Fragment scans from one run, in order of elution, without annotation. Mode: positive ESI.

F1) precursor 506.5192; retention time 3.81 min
#Ion m/z	relative abundance %
110.0706	54
120.0786	53
129.1039	61
136.0741	100
167.0923	37
171.1092	42
187.1006	45
197.1290	38
329.1404	31
375.2039	33

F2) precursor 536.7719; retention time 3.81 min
#Ion m/z	relative abundance %
110.0708	41
120.0791	59
129.1012	100
175.0864	48
185.1646	30
189.0856	25
190.0855	27
226.1174	35
231.1235	34
235.1066	89

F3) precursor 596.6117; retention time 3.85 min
#Ion m/z	relative abundance %
136.0753	100
137.0797	18
175.1163	28
200.1368	20
251.0982	29
345.2248	45
379.2263	33
379.7181	23
474.2661	32
573.3279	34

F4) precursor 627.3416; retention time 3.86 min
#Ion m/z	relative abundance %
129.1048	29
136.0745	43
173.1285	35
187.1436	37
197.1274	31
212.1020	34
215.1386	79
216.1400	32
243.1327	100
624.0292	69

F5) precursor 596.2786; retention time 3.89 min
#Ion m/z	relative abundance %
120.0805	75
126.0547	51
136.0768	100
200.1391	64
211.1443	51
330.6919	52
345.2203	62
369.2206	51
379.2250	69
441.2660	53

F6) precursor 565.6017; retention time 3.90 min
#Ion m/z	relative abundance %
129.1018	100
147.1124	18
201.0853	17
213.0864	40
226.1184	38
240.1348	29
244.1280	21
262.1394	20
409.2062	22
537.3012	18

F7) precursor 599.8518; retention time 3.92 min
#Ion m/z	relative abundance %
120.0798	53
141.1017	44
169.0968	100
201.1227	29
282.1780	39
326.1700	49
371.2287	61
397.2050	38
441.2686	36
599.8541	53

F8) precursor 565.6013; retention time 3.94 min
#Ion m/z	relative abundance %
104.0523	20
129.1014	100
147.1136	20
185.0905	16
213.0885	43
226.1214	19
240.1352	51
244.1264	17
262.1378	19
409.2091	30

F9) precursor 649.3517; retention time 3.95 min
#Ion m/z	relative abundance %
120.0803	63
189.1244	27
201.0875	86
233.1651	100
243.1359	24
261.1599	54
300.1567	38
314.1689	30
390.1980	52
461.2364	34

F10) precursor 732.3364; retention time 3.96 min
#Ion m/z	relative abundance %
120.0797	91
129.1013	64
130.0841	29
136.0768	19
147.1135	19
207.1112	27
492.2301	22
602.2874	18
729.6684	17
732.3350	100

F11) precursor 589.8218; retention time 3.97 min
#Ion m/z	relative abundance %
101.0704	21
130.1069	23
143.1139	26
173.1312	27
187.1417	100
215.1379	36
221.1359	20
229.1252	22
245.1173	22
345.1646	20

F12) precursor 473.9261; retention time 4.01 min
#Ion m/z	relative abundance %
110.0686	33
120.0789	28
129.1005	28
136.0750	100
173.0918	20
175.1185	35
195.0895	20
213.0865	18
249.1578	24
359.2320	22

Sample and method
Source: Mus musculus
Acquired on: maXis
Preparation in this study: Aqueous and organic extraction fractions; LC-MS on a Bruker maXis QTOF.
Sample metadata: extract: aqueous
Dataset: Mouse dataset
